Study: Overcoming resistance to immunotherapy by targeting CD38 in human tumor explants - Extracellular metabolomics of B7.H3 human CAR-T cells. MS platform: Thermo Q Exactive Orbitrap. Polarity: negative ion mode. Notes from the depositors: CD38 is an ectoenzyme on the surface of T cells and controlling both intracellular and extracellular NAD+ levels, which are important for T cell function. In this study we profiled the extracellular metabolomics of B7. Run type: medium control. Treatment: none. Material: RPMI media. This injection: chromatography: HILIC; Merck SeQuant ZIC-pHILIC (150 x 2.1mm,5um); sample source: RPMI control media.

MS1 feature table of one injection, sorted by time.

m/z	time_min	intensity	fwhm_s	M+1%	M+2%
164.079	4.92	1.6e6	16	-	-
310.111	4.92	1.5e6	53	14	-
307.130	4.92	1.4e6	54	-	-
254.078	4.92	1.1e6	39	-	-
745.223	4.92	8.1e5	17	38	-
171.030	4.92	7.9e5	20	-	-
541.112	4.92	7.4e5	39	33	-
258.007	4.92	5.5e5	16	-	-
408.141	4.92	5.4e5	14	-	-
266.118	4.92	4.6e5	22	-	-
172.098	4.92	3.4e5	56	-	-
164.127	4.92	2.9e5	18	-	-
279.039	4.92	2.7e5	17	-	-
747.176	4.92	2.6e5	16	-	-
518.127	4.94	2.1e6	21	-	-
164.077	4.94	1.4e6	16	-	-
307.127	4.94	1.1e6	48	-	-
197.009	4.94	7.0e5	26	-	-
273.072	4.94	6.3e5	59	-	-
112.040	4.94	4.7e5	51	-	-
525.118	4.94	3.6e5	18	-	-
164.094	4.94	3.6e5	13	-	-
78.137	4.94	2.9e5	21	-	-
78.136	4.94	2.7e5	28	-	-
284.041	4.94	2.6e5	31	-	-
520.123	4.94	2.5e5	23	-	-
353.049	4.96	7.6e5	8	-	-
164.083	4.96	3.9e5	21	-	-
141.019	4.96	3.8e5	55	-	-
139.975	4.96	3.0e5	204	-	-
394.116	4.98	7.6e5	23	-	-
265.044	4.98	5.1e5	18	-	-
214.108	5.00	3.7e5	46	-	-
190.018	5.02	5.9e5	31	-	-
519.129	5.02	5.9e5	18	-	-
135.045	5.02	3.6e5	34	-	-
132.056	5.04	2.2e6	5	-	-
166.054	5.04	2.0e6	245	-	-
245.077	5.04	1.9e6	16	9	-
145.052	5.04	1.8e6	5	-	-
163.062	5.04	1.8e6	5	-	-
121.052	5.04	1.8e6	6	-	-
293.143	5.04	1.7e6	41	-	-
148.051	5.04	1.5e6	6	-	-
232.924	5.04	1.4e6	7	-	-
171.067	5.04	1.3e6	6	-	-
258.061	5.04	1.0e6	31	15	-
173.009	5.04	1.0e6	29	-	-
157.052	5.04	9.7e5	7	-	-
136.051	5.04	9.3e5	7	-	-
118.041	5.04	8.5e5	5	-	-
644.251	5.04	8.4e5	26	33	-
134.036	5.04	8.2e5	5	-	-
159.067	5.04	8.0e5	13	-	-
224.090	5.04	7.7e5	30	-	-
189.078	5.04	7.6e5	6	-	-
133.051	5.04	7.2e5	10	-	-
130.041	5.04	6.9e5	7	-	-
198.078	5.04	6.1e5	7	-	-
130.051	5.04	5.8e5	38	-	-
177.078	5.04	5.7e5	14	-	-
149.047	5.04	5.4e5	17	-	-
370.868	5.04	5.3e5	6	-	-
162.067	5.04	5.3e5	5	-	-
208.061	5.04	4.9e5	31	-	-
147.066	5.04	4.7e5	20	-	-
307.088	5.04	4.6e5	56	-	-
229.098	5.04	4.6e5	9	-	-
186.078	5.04	4.6e5	7	-	-
244.119	5.04	4.1e5	51	-	-
228.138	5.04	4.0e5	8	-	-
179.057	5.04	3.8e5	9	-	-
194.940	5.04	3.8e5	9	-	-
113.035	5.04	3.5e5	26	-	-
214.073	5.04	3.4e5	11	-	-
173.957	5.04	3.4e5	11	-	-
188.986	5.06	1.0e6	21	-	-
242.030	5.06	2.9e5	24	-	-
435.063	5.08	4.9e5	13	-	-
317.051	5.08	3.2e5	34	-	-
144.030	5.10	5.7e5	69	-	-
201.078	5.10	3.2e5	13	-	-
185.093	5.12	5.5e5	14	-	-
135.066	5.12	3.5e5	12	-	-
232.119	5.15	3.1e5	46	-	-
228.089	5.15	2.7e5	22	-	-
185.083	5.15	2.5e5	17	-	-
525.066	5.17	3.4e5	39	-	-
182.046	5.19	5.9e5	24	-	-
241.035	5.19	5.7e5	47	-	-
100.040	5.21	1.1e6	20	-	-
82.954	5.21	4.3e5	22	-	-
89.024	5.23	2.8e6	9	-	-
117.036	5.23	1.2e6	14	-	-
367.082	5.23	5.1e5	12	-	-
203.111	5.23	4.5e5	33	-	-
197.056	5.23	3.0e5	44	-	-
74.025	5.23	2.9e5	78	-	-
552.164	5.25	1.0e6	14	34	-
414.086	5.25	3.2e5	38	-	-
116.040	5.25	3.1e5	16	-	-
285.025	5.25	3.0e5	26	-	-
157.013	5.27	2.2e6	16	6	-
196.028	5.27	9.2e5	32	-	-
293.051	5.27	6.6e5	17	-	-
226.083	5.27	5.9e5	17	-	-
136.028	5.27	3.5e5	14	-	-
140.035	5.27	3.4e5	47	-	-
110.024	5.33	1.4e6	57	-	-
200.056	5.35	2.9e6	18	-	-
160.061	5.35	4.5e5	21	-	-
188.056	5.35	3.3e5	59	-	-
390.131	5.35	2.8e5	29	-	-
189.057	5.37	9.7e5	11	-	-
263.051	5.37	3.3e5	17	-	-
152.035	5.37	3.2e5	20	-	-
281.150	5.37	2.8e5	51	-	-
171.067	5.39	2.7e6	7	-	-
148.051	5.39	2.5e6	7	-	-
109.040	5.39	2.1e6	5	-	-
175.062	5.39	2.0e6	8	-	-
157.052	5.39	1.8e6	6	-	-
192.066	5.39	1.8e6	5	-	-
153.067	5.39	1.7e6	26	-	-
178.051	5.39	1.7e6	5	15	-
163.062	5.39	1.6e6	7	-	-
136.051	5.39	1.4e6	6	-	-
215.082	5.39	1.3e6	5	-	-
165.040	5.39	1.3e6	15	-	-
134.036	5.39	1.3e6	5	-	-
198.078	5.39	1.3e6	6	-	-
122.036	5.39	1.3e6	7	-	-
118.041	5.39	1.3e6	6	-	-
147.067	5.39	1.2e6	5	-	-
120.057	5.39	1.2e6	7	-	-
289.102	5.39	1.2e6	6	-	-
150.067	5.39	1.2e6	5	-	-
202.073	5.39	1.1e6	7	-	-
189.078	5.39	1.1e6	8	-	-
200.093	5.39	9.5e5	5	-	-
139.051	5.39	9.3e5	15	-	-
187.062	5.39	7.6e5	6	-	-
108.020	5.39	7.2e5	6	-	-
225.088	5.39	6.3e5	6	-	-
166.062	5.39	6.1e5	7	-	-
184.062	5.39	5.7e5	15	-	-
214.073	5.39	5.6e5	5	-	-
242.104	5.39	4.9e5	9	-	-
164.083	5.39	4.8e5	7	-	-
91.030	5.39	4.3e5	6	-	-
371.062	5.39	3.8e5	24	-	-
243.099	5.39	3.6e5	7	-	-
180.078	5.39	3.6e5	7	-	-
207.077	5.39	3.5e5	24	-	-
188.093	5.39	3.5e5	38	-	-
201.088	5.39	3.4e5	13	-	-
127.051	5.39	3.3e5	24	-	-
208.072	5.39	3.1e5	7	-	-
213.088	5.39	3.0e5	11	-	-
227.067	5.39	2.7e5	12	-	-
265.057	5.39	2.6e5	21	-	-
329.051	5.40	2.9e5	25	-	-
385.106	5.42	4.1e5	11	-	-
95.025	5.42	2.9e5	10	-	-
299.041	5.42	2.8e5	45	-	-
130.081	5.44	2.5e6	9	-	-
448.163	5.44	8.6e5	11	-	-
130.100	5.44	5.3e5	18	-	-
84.045	5.44	4.4e5	48	-	-
238.083	5.44	4.1e5	47	-	-
356.079	5.44	3.8e5	9	-	-
327.100	5.44	3.7e5	17	-	-
230.086	5.44	3.7e5	25	-	-
347.042	5.44	3.6e5	13	-	-
289.155	5.44	3.1e5	21	-	-
413.084	5.46	1.6e6	43	-	-
257.030	5.46	9.0e5	46	-	-
250.007	5.46	8.7e5	10	-	-
130.128	5.46	6.9e5	7	-	-
463.035	5.46	5.7e5	30	-	-
130.077	5.46	5.6e5	8	-	-
116.959	5.46	3.4e5	18	-	-
288.108	5.46	3.1e5	10	-	-
113.060	5.46	2.8e5	18	-	-
357.046	5.46	2.8e5	37	-	-
359.062	5.48	2.8e6	36	16	-
302.068	5.48	1.6e6	13	16	-
170.079	5.48	1.1e6	16	-	-
130.069	5.48	7.3e5	10	-	-
199.072	5.48	6.0e5	16	-	-
173.026	5.48	5.1e5	14	-	-
124.040	5.48	5.0e5	63	-	-
301.072	5.48	4.9e5	8	-	-
463.072	5.48	4.6e5	10	-	-
218.067	5.48	4.6e5	24	-	-
217.035	5.48	3.9e5	39	-	-
277.140	5.48	3.2e5	15	-	-
226.075	5.48	3.1e5	15	-	-
131.084	5.50	2.7e6	16	11	-
216.087	5.50	1.7e6	43	-	-
328.981	5.50	1.6e6	10	-	-
142.051	5.50	1.5e6	47	-	-
278.124	5.50	1.3e6	10	-	-
183.006	5.50	7.5e5	9	-	-
99.009	5.50	5.4e5	25	-	-
88.040	5.50	4.9e5	55	-	-
169.098	5.50	4.6e5	93	-	-
150.023	5.50	4.5e5	32	-	-
190.051	5.50	3.7e5	18	-	-
185.003	5.50	3.3e5	10	-	-
232.134	5.50	3.3e5	22	-	-
264.026	5.50	3.0e5	14	-	-
237.124	5.52	2.3e6	114	-	-
103.015	5.52	2.0e6	9	-	-
283.163	5.52	1.0e6	16	-	-
136.101	5.52	1.0e6	15	-	-
225.051	5.52	6.3e5	37	-	-
327.984	5.52	4.9e5	14	-	-
198.113	5.52	3.0e5	15	-	-
213.051	5.52	2.6e5	23	-	-
327.996	5.54	3.3e5	16	-	-
130.126	5.56	1.4e6	14	-	-
130.071	5.56	1.3e6	5	-	-
130.104	5.56	9.4e5	14	-	-
127.004	5.56	4.5e5	41	-	-
159.067	5.56	3.3e5	10	-	-
133.095	5.56	3.1e5	13	-	-
185.056	5.56	2.8e5	11	-	-
685.203	5.56	2.6e5	9	-	-
154.947	5.58	2.3e6	5	-	-
263.023	5.58	2.0e6	22	-	-
106.041	5.58	1.6e6	5	-	-
130.047	5.58	1.3e6	18	-	-
390.157	5.58	1.2e6	5	-	-
217.052	5.58	8.6e5	8	-	-
158.082	5.58	8.4e5	31	-	-
131.036	5.58	5.6e5	7	-	-
274.073	5.58	5.0e5	10	-	-
171.067	5.58	4.4e5	5	-	-
173.957	5.58	3.8e5	6	-	-
188.078	5.58	3.3e5	21	-	-
118.041	5.58	3.2e5	7	-	-
162.067	5.58	3.1e5	9	-	-
159.030	5.58	3.1e5	11	-	-
189.078	5.58	3.1e5	7	-	-
323.156	5.58	2.8e5	15	-	-
317.102	5.58	2.6e5	15	-	-
489.850	5.58	2.6e5	8	-	-
130.095	5.60	1.6e6	16	-	-
156.103	5.60	3.8e5	28	-	-
156.066	5.60	3.2e5	76	-	-
276.044	5.60	2.8e5	14	-	-
353.049	5.61	1.2e6	11	-	-
333.091	5.61	1.0e6	25	-	-
242.139	5.61	4.8e5	17	-	-
238.127	5.61	4.8e5	28	-	-
212.056	5.61	3.9e5	38	-	-
180.103	5.61	2.9e5	21	-	-
103.040	5.63	2.6e6	47	-	-
198.150	5.63	1.4e6	46	-	-
224.093	5.63	9.2e5	23	16	-
130.105	5.63	5.0e5	20	-	-
256.046	5.63	3.8e5	17	-	-
96.970	5.63	3.8e5	18	-	-
130.101	5.63	3.6e5	6	-	-
194.905	5.63	3.3e5	39	-	-
221.154	5.63	3.3e5	17	-	-
114.019	5.63	3.0e5	47	-	-
228.099	5.67	5.4e5	40	-	-
135.066	5.67	3.3e5	20	-	-
84.009	5.69	3.4e5	16	-	-
174.077	5.69	2.8e5	15	-	-
310.096	5.71	6.3e5	83	-	-
116.035	5.71	6.0e5	18	-	-
130.128	5.71	3.2e5	8	-	-
201.057	5.73	1.7e6	20	9	-
187.048	5.75	1.3e6	13	-	-
236.105	5.75	3.7e5	239	-	-
155.001	5.75	2.6e5	6	-	-
200.061	5.77	4.7e5	33	-	-
281.150	5.77	2.7e5	60	-	-
162.960	5.81	3.8e5	45	-	-
298.943	5.83	3.1e5	3	-	-
122.036	5.84	2.7e5	28	-	-
89.047	5.84	2.6e5	21	-	-
232.924	5.86	1.2e6	5	-	-
261.078	5.86	4.4e5	18	-	-
194.939	5.86	2.8e5	13	-	-
121.029	5.88	6.9e5	84	-	-
256.028	5.90	4.5e5	24	-	-
366.963	5.90	3.8e5	23	-	-
300.039	5.90	2.9e5	16	-	-
130.069	5.92	8.4e5	13	-	-
111.020	5.92	8.2e5	11	-	-
201.040	5.92	5.0e5	28	-	-
140.035	5.92	2.8e5	41	-	-
130.047	5.94	1.1e6	8	-	-
256.046	5.94	3.8e5	21	-	-
130.095	5.96	1.1e6	16	-	-
288.985	5.98	1.8e6	19	-	-
192.998	5.98	1.6e6	52	-	-
294.993	5.98	1.2e6	21	-	-
130.104	5.98	8.3e5	10	-	-
130.128	5.98	8.1e5	6	-	-
170.079	5.98	8.0e5	14	-	-
128.072	5.98	7.5e5	28	-	-
130.076	5.98	6.2e5	11	-	-
130.097	5.98	5.9e5	17	-	-
287.989	5.98	4.9e5	16	-	-
171.029	5.98	4.7e5	14	-	-
243.067	5.98	4.6e5	41	-	-
271.975	5.98	4.5e5	15	-	-
293.997	5.98	3.7e5	13	-	-
133.095	5.98	3.3e5	7	-	-
155.046	5.98	2.7e5	16	-	-
130.094	6.00	1.8e6	19	-	-
198.040	6.00	8.5e5	32	-	-
178.072	6.00	8.2e5	14	-	-
269.978	6.00	8.1e5	28	-	-
228.993	6.00	6.3e5	20	-	-
193.061	6.00	5.6e5	18	-	-
344.976	6.00	3.9e5	23	-	-
267.073	6.00	3.9e5	20	-	-
347.027	6.00	3.2e5	15	-	-
215.067	6.00	2.7e5	16	-	-
132.868	6.00	2.7e5	21	-	-
116.071	6.02	1.6e6	17	-	-
71.014	6.02	8.4e5	28	-	-
301.020	6.02	7.6e5	32	-	-
123.902	6.02	4.9e5	79	-	-
136.101	6.02	4.8e5	18	-	-
348.953	6.02	4.2e5	29	-	-
237.005	6.02	4.1e5	28	-	-
132.094	6.04	1.1e6	19	-	-
130.126	6.04	9.7e5	10	-	-
176.092	6.04	6.0e5	10	-	-
372.970	6.04	5.4e5	31	-	-
154.051	6.04	5.4e5	26	-	-
219.077	6.04	5.3e5	49	-	-
365.090	6.04	4.4e5	14	-	-
192.001	6.04	3.7e5	47	-	-
367.068	6.04	3.6e5	9	-	-
304.043	6.04	2.9e5	28	-	-
226.996	6.05	1.7e6	17	-	-
172.025	6.05	1.5e6	33	-	-
261.061	6.05	7.6e5	46	-	-
130.071	6.05	6.6e5	13	-	-
161.009	6.05	5.4e5	32	-	-
242.102	6.05	3.1e5	22	-	-
390.068	6.05	2.6e5	13	-	-
187.048	6.07	1.9e6	10	-	-
364.052	6.07	1.4e6	28	18	-
262.097	6.07	1.1e6	15	-	-
275.040	6.07	6.8e5	47	-	-
403.069	6.07	6.5e5	30	-	-
87.009	6.07	6.3e5	5	-	-
187.033	6.07	6.1e5	25	-	-
170.997	6.07	3.7e5	31	-	-
230.086	6.07	3.1e5	22	-	-
269.050	6.07	2.9e5	11	-	-
114.056	6.07	2.6e5	36	-	-
130.073	6.09	6.3e5	13	-	-
163.025	6.09	3.5e5	33	-	-
89.034	6.09	2.6e5	7	-	-
125.035	6.09	2.6e5	17	-	-
131.084	6.11	1.6e6	11	-	-
128.028	6.13	4.4e5	17	-	-
112.988	6.13	4.2e5	8	-	-
206.067	6.13	4.1e5	36	-	-
177.040	6.13	3.5e5	31	-	-
169.014	6.13	2.6e5	23	-	-
359.079	6.15	5.0e5	39	-	-
327.100	6.17	5.4e5	33	-	-
191.019	6.19	2.1e6	39	-	-
275.057	6.19	9.0e5	34	-	-
340.070	6.19	4.3e5	22	-	-
337.041	6.21	1.3e6	29	-	-
187.033	6.21	1.1e6	13	-	-
99.009	6.21	1.1e6	37	-	-
211.008	6.21	4.1e5	40	-	-
367.014	6.21	3.1e5	31	-	-
141.019	6.23	3.5e5	15	-	-
429.153	6.25	5.3e5	16	-	-
349.058	6.25	2.5e5	21	-	-
91.028	6.27	1.1e6	67	-	-
385.025	6.27	7.6e5	24	-	-
383.046	6.27	2.9e5	28	-	-
288.040	6.28	1.7e6	13	7	28
225.064	6.28	1.6e6	18	11	-
233.030	6.28	1.2e6	36	-	-
354.107	6.28	9.8e5	18	22	-
114.024	6.28	7.8e5	36	-	-
246.066	6.28	6.9e5	26	-	-
298.989	6.28	6.5e5	7	-	-
261.042	6.28	5.2e5	41	-	-
243.031	6.28	4.5e5	37	-	-
307.047	6.28	3.7e5	14	-	-
375.074	6.28	3.0e5	14	-	-
89.021	6.30	1.2e6	14	-	-
116.050	6.30	1.1e6	18	-	-
